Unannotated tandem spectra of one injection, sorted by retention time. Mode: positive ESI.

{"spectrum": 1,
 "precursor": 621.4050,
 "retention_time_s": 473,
 "Mz": [110.0312,144.0802,160.9733,222.0962,269.2453,311.2901,358.3668,398.1589,413.2765,419.2581,617.4321,618.4026,619.3342,619.4073],
 "RelativeIntensity": [729,840,618,602,824,587,618,602,729,824,634,888,666,999]}

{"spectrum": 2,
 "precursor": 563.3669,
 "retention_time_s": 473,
 "Mz": [180.1359,181.1230,193.1534,197.0789,298.9829,327.2571,353.1711,420.8817,532.3546,560.1331,561.2590,561.3998,561.4434,563.3697],
 "RelativeIntensity": [243,184,192,252,171,175,179,166,188,213,179,393,222,999]}

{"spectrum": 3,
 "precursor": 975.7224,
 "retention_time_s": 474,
 "Mz": [309.1285,310.1078,310.1411,310.2784,313.1858,313.2305,316.1641,657.4503,664.4390,685.4315,686.4361,950.9639,972.9587,975.7354],
 "RelativeIntensity": [301,202,337,194,321,377,210,420,198,476,206,202,238,999]}

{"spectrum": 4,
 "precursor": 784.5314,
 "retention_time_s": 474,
 "Mz": [107.0720,122.0968,123.0951,124.0869,439.1992,495.2622,551.3249],
 "RelativeIntensity": [73,999,142,158,62,77,44]}

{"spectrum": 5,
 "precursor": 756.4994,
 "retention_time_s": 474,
 "Mz": [94.0657,439.2053,495.2685,496.2805,553.3886,647.4200,685.4294,686.4396,687.4442,688.4285,692.4300,692.9242,711.3680,722.1683],
 "RelativeIntensity": [813,253,249,293,244,422,999,937,617,244,289,235,382,293]}

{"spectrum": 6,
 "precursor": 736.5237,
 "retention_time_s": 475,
 "Mz": [153.0898,423.1737,495.2584,555.1807,563.3215,591.3613,647.4249,648.4207,663.4433,664.3055,692.4239,692.9048,721.3795,722.3826],
 "RelativeIntensity": [440,464,598,480,496,999,464,787,472,511,519,763,747,858]}

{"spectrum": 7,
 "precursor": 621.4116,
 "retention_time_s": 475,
 "Mz": [123.0954,271.1459,311.2968,373.2579,377.2252,403.2304,416.3407,455.3232,493.0003,518.8023,576.4113,579.3251,619.4016,621.4092],
 "RelativeIntensity": [281,157,216,189,285,170,193,212,166,203,249,207,212,999]}

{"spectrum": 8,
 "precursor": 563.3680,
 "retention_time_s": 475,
 "Mz": [125.1131,162.0913,170.9333,178.0900,190.1196,287.1192,346.7850,365.3138,434.2649,554.3535,560.3898,561.3574,561.4023,563.3724],
 "RelativeIntensity": [225,196,183,196,221,191,187,175,196,179,233,275,358,999]}

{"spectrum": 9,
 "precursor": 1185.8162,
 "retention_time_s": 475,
 "Mz": [106.9505,141.1328,249.1729,456.8407,523.3755,524.3779,526.4328,529.2851,573.8624,663.4308,669.3058,685.4268,686.4453,691.9186],
 "RelativeIntensity": [193,146,160,140,999,276,150,183,210,143,156,639,243,150]}

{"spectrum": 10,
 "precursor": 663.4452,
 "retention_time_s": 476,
 "Mz": [147.1163,251.0449,327.0780,328.0806,363.1707,383.1400,384.1440,439.2028,440.2045,495.2644,496.2673,551.3253,552.3295,607.3900],
 "RelativeIntensity": [51,70,322,66,49,691,146,914,306,999,246,311,129,104]}

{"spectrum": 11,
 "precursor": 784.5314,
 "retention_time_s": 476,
 "Mz": [107.0717,122.0962,123.0960,124.0892,439.2032,495.2654,551.3242,607.3917,663.4551],
 "RelativeIntensity": [86,999,139,119,85,129,69,43,41]}

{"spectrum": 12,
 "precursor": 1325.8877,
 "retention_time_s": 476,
 "Mz": [439.2020,440.2061,495.2628,496.2652,551.3267,552.3274,553.3366,554.3268,607.3890,608.3877,609.3917,663.4501,664.4551,665.4493],
 "RelativeIntensity": [159,55,971,287,999,376,91,60,923,396,107,991,527,118]}

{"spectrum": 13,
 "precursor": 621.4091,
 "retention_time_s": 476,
 "Mz": [161.0541,179.0768,189.1440,254.2507,264.1389,269.1734,314.1832,331.1644,433.2868,597.3906,603.7706,618.4014,619.9036,621.4131],
 "RelativeIntensity": [161,218,161,161,161,165,201,201,153,157,157,161,173,999]}

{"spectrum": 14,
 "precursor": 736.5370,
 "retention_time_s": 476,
 "Mz": [404.2664,439.1974,495.2381,551.3179,607.3808,608.2412,647.4230,648.4160,649.4083,662.4507,666.3054,704.3389,722.3713,733.5402],
 "RelativeIntensity": [303,319,367,441,489,388,999,553,414,484,313,319,473,457]}

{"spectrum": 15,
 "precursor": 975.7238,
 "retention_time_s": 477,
 "Mz": [102.0876,115.0754,170.9360,183.0028,270.8512,281.9424,310.1429,310.2794,310.3086,315.1606,318.3067,685.4310,755.4326,975.7305],
 "RelativeIntensity": [210,210,206,239,222,235,218,206,273,201,201,290,214,999]}

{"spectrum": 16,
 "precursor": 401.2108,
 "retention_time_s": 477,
 "Mz": [121.0894,191.1463,212.9555,222.0124,226.0858,253.1001,262.0482,278.9494,281.0910,284.2063,324.6501,325.1446,345.6643,360.0417],
 "RelativeIntensity": [568,904,515,558,505,547,883,579,610,536,852,999,652,515]}

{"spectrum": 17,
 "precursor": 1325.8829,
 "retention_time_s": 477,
 "Mz": [383.1412,439.2013,495.2660,496.2690,497.2649,551.3268,552.3279,553.3307,607.3911,608.3931,609.3932,663.4513,664.4475,665.4553],
 "RelativeIntensity": [71,331,979,536,100,787,478,96,964,324,107,999,508,194]}

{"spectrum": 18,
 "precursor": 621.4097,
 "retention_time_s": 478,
 "Mz": [107.0494,240.9466,240.9703,274.1534,313.1968,461.3147,575.3229,602.4268,607.4005,616.6130,619.4084,619.4584,619.7455,621.4133],
 "RelativeIntensity": [110,143,125,123,105,102,115,100,105,110,407,200,118,999]}

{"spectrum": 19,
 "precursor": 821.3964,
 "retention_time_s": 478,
 "Mz": [157.0840,158.0948,158.1525,161.1069,162.1252,265.1590,383.1478,512.6602,551.3248,560.4348,685.4313,686.4327,687.4389,703.4537],
 "RelativeIntensity": [123,452,135,459,268,125,128,125,161,140,999,369,156,156]}

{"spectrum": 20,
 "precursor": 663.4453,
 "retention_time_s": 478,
 "Mz": [251.0459,307.1073,327.0773,328.0797,383.1410,384.1419,439.2024,440.2047,495.2640,496.2681,497.2680,551.3261,552.3286,607.3902],
 "RelativeIntensity": [77,82,410,67,788,187,860,272,999,315,53,365,123,78]}

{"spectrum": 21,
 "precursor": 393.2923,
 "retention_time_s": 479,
 "Mz": [74.0975,89.8886,121.0242,133.0657,142.9357,145.0686,149.0233,149.0487,150.0247,167.0242,192.1533,296.6815,316.1728,322.2536],
 "RelativeIntensity": [61,79,105,57,68,72,999,61,420,64,68,77,60,62]}

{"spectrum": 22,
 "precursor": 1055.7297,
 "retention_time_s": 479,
 "Mz": [393.2952,394.2985,685.4341,686.4348,687.4377],
 "RelativeIntensity": [533,183,999,439,97]}

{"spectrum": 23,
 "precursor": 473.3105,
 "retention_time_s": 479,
 "Mz": [105.0714,137.1466,155.0236,173.0401,249.0679,250.0677,267.3154,305.1301,306.1350,361.1912,362.1884,376.3216,441.7884,471.3290],
 "RelativeIntensity": [79,89,81,92,999,246,97,528,90,786,404,109,86,111]}

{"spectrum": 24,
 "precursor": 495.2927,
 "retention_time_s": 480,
 "Mz": [127.1408,161.9650,200.8806,202.9792,215.8058,268.1364,272.8041,281.2081,289.7836,318.7939,355.7834,387.2616,427.8153,495.2970],
 "RelativeIntensity": [52,50,60,64,52,52,60,57,50,54,58,54,53,999]}

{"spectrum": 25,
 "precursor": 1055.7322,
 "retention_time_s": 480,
 "Mz": [393.2954,394.2988,395.3058,397.2839,685.4342,686.4392,687.4423],
 "RelativeIntensity": [391,113,49,41,999,411,82]}

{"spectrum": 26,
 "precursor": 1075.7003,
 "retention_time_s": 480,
 "Mz": [301.1414,413.2646,414.2686,685.4346,686.4364,687.4388],
 "RelativeIntensity": [75,380,85,999,477,86]}

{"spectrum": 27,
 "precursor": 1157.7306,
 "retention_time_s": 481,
 "Mz": [177.0692,216.2300,307.0384,362.1829,398.1952,428.7668,474.3331,493.4522,495.2978,495.4217,496.3011,499.4213,685.4302,686.4388],
 "RelativeIntensity": [138,135,129,129,129,153,147,132,999,224,230,153,754,550]}

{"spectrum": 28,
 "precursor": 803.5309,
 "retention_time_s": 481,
 "Mz": [115.0799,135.0908,136.1253,137.1092,219.1755,306.8257,331.2157,389.7489,413.2714,414.2667,415.2771,552.1965,664.3088,800.9919],
 "RelativeIntensity": [315,339,362,590,327,327,356,362,999,508,409,409,660,362]}

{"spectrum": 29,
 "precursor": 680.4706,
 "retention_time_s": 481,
 "Mz": [327.0773,383.1405,384.1430,439.2013,440.2041,495.2636,496.2684,497.2682,551.3236,552.3300,607.3893,608.3943,663.4519,680.4690],
 "RelativeIntensity": [83,498,125,793,380,999,303,102,504,193,230,108,94,60]}

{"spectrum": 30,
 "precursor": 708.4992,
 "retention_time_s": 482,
 "Mz": [383.1432,439.2006,440.1959,495.2655,496.2632,497.2689,551.3252,552.3303,553.3359,607.3905,608.3954,663.4441,687.4844,688.4670],
 "RelativeIntensity": [241,653,213,999,675,238,576,598,241,686,349,459,194,271]}

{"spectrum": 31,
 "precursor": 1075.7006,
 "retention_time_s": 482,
 "Mz": [301.1391,335.3034,408.3473,413.2644,413.3144,414.2695,415.2978,415.3878,470.7767,685.4308,686.4372,687.4237,687.4758,1074.0667],
 "RelativeIntensity": [226,111,119,661,145,106,115,145,117,999,419,182,117,119]}

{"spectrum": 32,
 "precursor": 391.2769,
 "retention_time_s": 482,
 "Mz": [121.0309,122.0292,149.0233,150.0229,154.0718,161.1226,210.1246,213.1504,269.0157,305.1476,315.1618,343.1777,389.1873,389.2697],
 "RelativeIntensity": [204,199,999,185,199,170,208,246,218,199,218,170,137,355]}

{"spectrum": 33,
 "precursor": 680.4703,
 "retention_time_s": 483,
 "Mz": [327.0799,383.1385,384.1441,439.2029,440.2032,495.2646,496.2674,497.2651,551.3260,552.3267,553.3355,607.3895,608.3939,663.4588],
 "RelativeIntensity": [135,378,177,873,322,999,344,63,432,150,60,195,99,71]}

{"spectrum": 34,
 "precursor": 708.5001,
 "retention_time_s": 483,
 "Mz": [383.1406,439.1982,440.2041,495.2645,496.2759,551.3239,552.3269,607.3894,608.2980,608.3965,663.4525,687.4603,688.4705,706.7206],
 "RelativeIntensity": [423,725,292,997,190,999,459,910,156,261,175,347,266,177]}

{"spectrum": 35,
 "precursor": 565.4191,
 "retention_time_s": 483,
 "Mz": [107.8500,108.0805,129.9888,178.0824,184.8920,193.1093,247.2324,261.1202,384.9073,435.3615,532.8192,561.3845,563.3794,565.4192],
 "RelativeIntensity": [98,228,118,101,116,112,98,123,101,103,103,154,999,608]}

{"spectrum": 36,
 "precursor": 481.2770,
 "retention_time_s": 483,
 "Mz": [114.9646,119.0877,166.0534,212.1027,220.8495,228.0505,228.1376,229.1549,292.1231,352.7938,377.2879,426.9389,454.8444,481.2783],
 "RelativeIntensity": [79,66,84,66,90,72,100,74,79,70,108,86,77,999]}

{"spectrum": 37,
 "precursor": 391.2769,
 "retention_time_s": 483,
 "Mz": [117.0784,122.1326,149.0224,150.0232,151.1557,158.0951,162.1296,171.1029,202.1521,211.1327,245.7731,263.0310,332.2090,389.2186],
 "RelativeIntensity": [150,169,999,188,154,169,203,154,184,146,161,173,158,188]}

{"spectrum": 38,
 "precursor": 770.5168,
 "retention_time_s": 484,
 "Mz": [108.0444,108.0811,109.0788,173.0925,265.9637,312.1127,439.2007,440.7812,532.6446,551.3255,555.8835,663.4602,685.4404,686.4270],
 "RelativeIntensity": [265,999,217,201,201,205,201,205,201,297,261,285,409,373]}

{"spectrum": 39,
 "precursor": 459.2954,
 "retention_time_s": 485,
 "Mz": [58.0231,135.0732,141.0039,147.1157,159.0175,235.0515,236.0530,246.0968,264.8550,291.1138,292.1184,347.1758,348.1798,457.3452],
 "RelativeIntensity": [78,95,112,170,134,999,173,89,90,710,163,530,142,118]}

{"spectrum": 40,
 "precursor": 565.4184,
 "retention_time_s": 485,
 "Mz": [108.0828,109.0690,168.9386,170.9339,173.0796,214.1514,226.9536,241.1708,419.3527,558.0778,562.3804,563.3795,563.8533,565.4220],
 "RelativeIntensity": [162,138,144,195,168,141,135,141,135,186,147,999,168,483]}

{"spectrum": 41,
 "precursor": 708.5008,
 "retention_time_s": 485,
 "Mz": [383.1406,385.1378,439.2032,440.2019,486.3469,495.2656,496.2616,551.3328,607.3854,608.3950,663.4389,664.4725,687.4599,706.4827],
 "RelativeIntensity": [370,259,637,255,233,999,381,762,896,355,337,237,255,270]}

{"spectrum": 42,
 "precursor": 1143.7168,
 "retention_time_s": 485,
 "Mz": [191.0077,270.1481,321.9721,355.8926,359.0273,408.1828,440.9405,481.2842,482.2868,685.4308,686.4352,687.4432,688.4385,1141.8221],
 "RelativeIntensity": [88,82,77,85,77,74,77,165,97,999,543,254,77,117]}

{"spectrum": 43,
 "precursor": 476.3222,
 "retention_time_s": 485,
 "Mz": [78.9212,130.0707,141.0045,200.1115,235.0551,278.8968,291.1115,299.1763,304.1925,347.1797,347.2236,348.1779,403.2304,471.2263],
 "RelativeIntensity": [212,240,220,228,883,192,963,212,204,999,196,228,288,260]}

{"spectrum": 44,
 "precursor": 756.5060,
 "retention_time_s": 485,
 "Mz": [94.0631,122.0975,129.9890,198.1146,233.0310,239.1104,410.2644,515.3416,566.4691,685.4353,686.4332,688.4548,712.4368,753.4681],
 "RelativeIntensity": [595,495,396,413,429,512,438,413,429,768,503,999,429,603]}

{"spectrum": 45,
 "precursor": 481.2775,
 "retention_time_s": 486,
 "Mz": [95.0852,97.8730,193.0322,241.1369,261.0724,275.0842,344.3110,350.1897,369.2019,373.2977,467.2341,469.2799,478.2650,478.3433],
 "RelativeIntensity": [981,872,835,890,872,908,835,962,999,872,981,944,854,872]}

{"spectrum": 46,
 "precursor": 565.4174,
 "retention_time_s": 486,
 "Mz": [114.0893,214.1690,217.0741,242.9576,258.1573,264.9847,292.0041,303.0585,419.6709,446.8618,562.3949,563.3731,563.4659,565.4229],
 "RelativeIntensity": [154,117,170,117,120,164,115,123,128,130,123,999,248,694]}

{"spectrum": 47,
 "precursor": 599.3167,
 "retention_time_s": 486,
 "Mz": [242.1300,264.1656,309.7302,311.2822,320.9623,340.3614,342.3564,453.2376,560.3655,561.4072,582.3828,596.4199,596.5609,599.3242],
 "RelativeIntensity": [45,59,41,43,45,41,44,44,40,40,43,40,49,999]}

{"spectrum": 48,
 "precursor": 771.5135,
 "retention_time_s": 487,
 "Mz": [108.0812,109.0737,158.9599,220.1788,286.0925,444.7984,495.2680,496.3133,513.3151,551.3419,552.3315,607.3843,685.4320,771.5229],
 "RelativeIntensity": [999,619,223,204,207,196,288,200,234,223,323,323,273,219]}

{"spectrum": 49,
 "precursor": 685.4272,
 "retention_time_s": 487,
 "Mz": [111.0401,241.1245,377.9652,383.1544,384.1421,428.0753,495.2790,496.2668,496.8810,553.3376,586.4244,674.7703,683.4377,685.4341],
 "RelativeIntensity": [7,8,7,10,11,6,8,11,8,7,7,8,8,999]}

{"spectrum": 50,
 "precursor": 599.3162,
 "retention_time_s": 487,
 "Mz": [158.9699,233.0736,237.1203,283.2682,343.2186,369.2057,369.3395,505.3464,538.1765,557.3023,560.4407,595.7346,596.3139,599.3200],
 "RelativeIntensity": [240,226,230,226,212,221,230,235,235,212,226,280,230,999]}

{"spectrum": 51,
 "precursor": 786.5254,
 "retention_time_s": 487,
 "Mz": [106.0676,107.0739,122.0969,123.0923,124.0872,219.1696,495.2616,496.2709,511.3536,551.3284,552.3327,568.4338,569.4368,607.3926],
 "RelativeIntensity": [120,120,999,177,300,99,186,132,187,171,123,187,111,152]}

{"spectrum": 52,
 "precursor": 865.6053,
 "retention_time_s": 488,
 "Mz": [185.0824,200.1401,204.1514,255.2266,265.9575,313.2006,385.0445,439.1327,529.3384,531.3461,784.9968,860.5958,863.5893,865.6044],
 "RelativeIntensity": [313,340,353,320,482,299,347,299,299,313,313,394,306,999]}

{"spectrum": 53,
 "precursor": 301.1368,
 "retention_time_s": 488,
 "Mz": [91.0531,103.0050,107.0497,156.0846,170.0866,181.0832,188.0703,198.1315,211.1272,212.1527,212.2350,254.2006,299.1626,299.2123],
 "RelativeIntensity": [716,671,686,641,671,656,686,775,745,805,895,805,656,999]}

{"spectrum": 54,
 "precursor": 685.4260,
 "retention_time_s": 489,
 "Mz": [129.9868,162.1224,205.8538,311.2910,314.1420,350.1154,440.2041,443.2845,496.2703,547.2090,603.5234,653.1357,683.4211,685.4357],
 "RelativeIntensity": [11,11,12,11,12,11,14,12,18,12,13,17,16,999]}

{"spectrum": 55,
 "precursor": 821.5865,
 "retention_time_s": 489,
 "Mz": [97.9262,107.0497,159.1014,161.1099,266.9941,396.9158,492.6931,493.3294,583.8971,584.4167,610.0933,685.4320,686.4431,821.5932],
 "RelativeIntensity": [111,104,113,111,121,132,108,132,113,123,125,213,115,999]}

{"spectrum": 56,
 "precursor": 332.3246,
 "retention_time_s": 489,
 "Mz": [68.8866,125.1270,155.0916,158.0904,170.1049,186.0885,230.1543,240.2753,260.1953,314.1914,314.2423,315.2343,330.2101,330.2762],
 "RelativeIntensity": [307,301,210,221,267,221,284,329,295,238,738,295,250,999]}

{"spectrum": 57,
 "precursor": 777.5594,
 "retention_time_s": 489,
 "Mz": [157.1259,186.1211,226.9432,341.1901,371.2472,426.9192,504.7965,527.4035,590.7127,638.7242,656.4258,732.5959,760.1198,777.5662],
 "RelativeIntensity": [79,76,72,72,70,84,76,75,70,79,86,76,86,999]}

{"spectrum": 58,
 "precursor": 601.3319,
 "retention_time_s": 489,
 "Mz": [144.9276,219.1738,301.1559,413.7230,457.4000,465.1715,505.5660,506.3674,526.4304,554.3699,598.9017,599.3259,599.3826,601.3405],
 "RelativeIntensity": [48,53,46,47,50,43,41,50,42,52,47,51,45,999]}

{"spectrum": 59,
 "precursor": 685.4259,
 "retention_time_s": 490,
 "Mz": [135.1173,299.0629,328.6674,370.2008,440.2100,496.2642,498.2752,498.3374,521.2961,545.3806,622.3463,682.4721,683.4332,685.4350],
 "RelativeIntensity": [19,15,16,15,24,21,21,16,18,21,16,18,19,999]}

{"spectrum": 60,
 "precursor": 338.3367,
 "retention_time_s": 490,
 "Mz": [47.9590,76.0359,92.0091,93.0705,95.0899,97.0651,97.1026,107.0939,121.1008,123.1188,257.2690,285.0365,320.3315,326.7146],
 "RelativeIntensity": [414,382,445,788,796,421,726,484,593,999,437,406,437,398]}

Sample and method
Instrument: maXis
Preparation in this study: Stock compounds (10 mM DMSO) pooled per row into methanol, diluted to 10 µM; Kinetex C18 column, 7 min water-acetonitrile gradient with 0.1% formic acid; Bruker maXis qTOF, positive ESI, data-dependent MS/MS.
Study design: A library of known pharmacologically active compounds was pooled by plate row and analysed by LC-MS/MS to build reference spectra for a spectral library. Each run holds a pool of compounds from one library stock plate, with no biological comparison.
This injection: run type: standard; dose: 10 µM; extract: methanol
Dataset: NIH Pharmacologically Active Library
Repository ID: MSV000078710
